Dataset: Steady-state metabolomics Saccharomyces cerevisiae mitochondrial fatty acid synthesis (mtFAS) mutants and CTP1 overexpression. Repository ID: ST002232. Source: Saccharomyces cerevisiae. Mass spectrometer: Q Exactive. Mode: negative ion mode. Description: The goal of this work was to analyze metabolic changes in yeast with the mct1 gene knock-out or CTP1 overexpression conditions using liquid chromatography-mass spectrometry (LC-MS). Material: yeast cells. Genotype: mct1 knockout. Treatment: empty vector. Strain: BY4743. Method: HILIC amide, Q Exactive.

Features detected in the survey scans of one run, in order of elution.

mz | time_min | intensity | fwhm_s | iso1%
262.039 | 7.02 | 2.6e6 | 4 | -
99.926 | 7.02 | 2.1e6 | 5 | -
132.092 | 7.02 | 8.2e6 | 9 | 10
379.118 | 7.02 | 4.4e6 | 10 | -
316.046 | 7.02 | 1.5e6 | 3 | -
378.120 | 7.02 | 2.0e6 | 3 | -
455.188 | 7.02 | 1.7e6 | 8 | -
183.974 | 7.02 | 1.5e6 | 6 | -
171.066 | 7.03 | 2.1e6 | 4 | -
128.072 | 7.03 | 1.4e6 | 8 | -
360.107 | 7.03 | 1.1e7 | 7 | -
453.190 | 7.03 | 4.3e6 | 6 | -
362.103 | 7.03 | 3.9e6 | 7 | -
452.188 | 7.03 | 2.5e6 | 6 | -
135.895 | 7.03 | 1.6e6 | 7 | -
317.101 | 7.04 | 1.0e7 | 9 | -
136.892 | 7.04 | 3.5e6 | 8 | -
183.041 | 7.04 | 3.3e6 | 5 | -
365.102 | 7.04 | 2.1e6 | 4 | -
82.030 | 7.04 | 1.7e6 | 2 | -
135.031 | 7.04 | 1.5e6 | 4 | -
116.921 | 7.04 | 1.5e6 | 4 | -
131.085 | 7.04 | 7.2e6 | 10 | -
100.934 | 7.04 | 4.5e6 | 6 | -
299.138 | 7.05 | 8.9e6 | 8 | 18
319.097 | 7.05 | 4.3e6 | 7 | 22
361.110 | 7.05 | 1.5e6 | 6 | -
363.107 | 7.05 | 5.3e6 | 8 | 14
212.090 | 7.05 | 2.0e6 | 23 | -
430.223 | 7.05 | 1.7e6 | 8 | -
144.046 | 7.05 | 1.4e6 | 5 | -
355.074 | 7.05 | 1.4e6 | 5 | -
380.097 | 7.05 | 1.4e6 | 3 | -
414.246 | 7.06 | 2.3e6 | 8 | -
343.172 | 7.06 | 1.5e6 | 10 | -
318.105 | 7.06 | 1.4e6 | 7 | -
354.076 | 7.06 | 2.1e6 | 2 | -
117.929 | 7.06 | 1.6e6 | 7 | -
194.906 | 7.07 | 2.3e6 | 7 | -
284.167 | 7.07 | 1.6e6 | 9 | -
353.078 | 7.08 | 2.0e6 | 4 | -
198.075 | 7.08 | 1.3e6 | 10 | -
217.119 | 7.08 | 2.3e6 | 12 | -
187.109 | 7.08 | 1.9e6 | 8 | -
246.028 | 7.08 | 1.8e6 | 20 | -
146.966 | 7.09 | 1.7e6 | 11 | -
106.041 | 7.12 | 2.5e6 | 1 | -
116.929 | 7.13 | 5.9e6 | 2 | -
106.041 | 7.17 | 5.3e6 | 1 | -
111.020 | 7.17 | 2.6e6 | 3 | -
128.040 | 7.22 | 4.3e6 | 2 | 5
282.084 | 7.23 | 8.9e6 | 11 | 11
335.154 | 7.28 | 3.0e6 | 6 | 18
111.020 | 7.28 | 1.8e6 | 6 | -
131.085 | 7.29 | 1.9e6 | 7 | -
272.099 | 7.32 | 1.5e6 | 19 | 19
315.050 | 7.32 | 1.5e6 | 8 | -
219.077 | 7.35 | 6.4e6 | 13 | -
130.040 | 7.35 | 1.4e6 | 13 | -
308.050 | 7.36 | 2.3e6 | 12 | -
106.041 | 7.37 | 1.4e6 | 1 | -
131.095 | 7.43 | 1.3e6 | 3 | -
111.020 | 7.44 | 1.8e6 | 6 | 7
106.041 | 7.44 | 1.7e6 | 1 | -
231.099 | 7.45 | 3.3e6 | 14 | -
111.020 | 7.46 | 2.0e6 | 5 | -
301.104 | 7.49 | 1.9e6 | 9 | -
326.124 | 7.49 | 5.6e6 | 13 | 19
236.093 | 7.49 | 5.3e6 | 14 | 14
335.092 | 7.51 | 1.8e6 | 9 | 17
128.031 | 7.52 | 1.7e6 | 7 | -
187.073 | 7.52 | 2.8e6 | 11 | -
367.105 | 7.52 | 2.6e6 | 31 | 18
319.077 | 7.52 | 2.3e6 | 9 | 13
215.033 | 7.52 | 2.3e6 | 25 | -
150.040 | 7.53 | 3.3e6 | 12 | -
179.056 | 7.53 | 2.8e6 | 12 | -
230.047 | 7.53 | 1.3e6 | 13 | 8
328.107 | 7.53 | 1.4e6 | 9 | 14
128.032 | 7.54 | 2.0e6 | 1 | -
335.050 | 7.54 | 1.6e6 | 9 | -
89.025 | 7.54 | 2.3e6 | 14 | -
113.036 | 7.55 | 3.2e6 | 4 | -
299.068 | 7.55 | 2.8e6 | 14 | 13
100.041 | 7.55 | 2.9e6 | 12 | -
111.020 | 7.55 | 1.7e6 | 4 | -
176.039 | 7.55 | 1.6e6 | 8 | -
308.099 | 7.56 | 8.4e6 | 14 | 15
213.013 | 7.56 | 6.7e6 | 21 | -
115.921 | 7.56 | 2.9e6 | 14 | -
128.031 | 7.56 | 2.9e6 | 6 | -
128.031 | 7.56 | 2.1e6 | 3 | -
315.042 | 7.57 | 1.5e6 | 12 | 13
128.031 | 7.57 | 3.4e6 | 6 | -
500.657 | 7.58 | 2.0e6 | 17 | 43
290.055 | 7.58 | 1.4e6 | 14 | 17
116.929 | 7.59 | 3.6e6 | 9 | -
100.934 | 7.61 | 1.6e6 | 12 | -
134.895 | 7.62 | 1.0e7 | 28 | -
209.950 | 7.62 | 5.8e6 | 11 | -
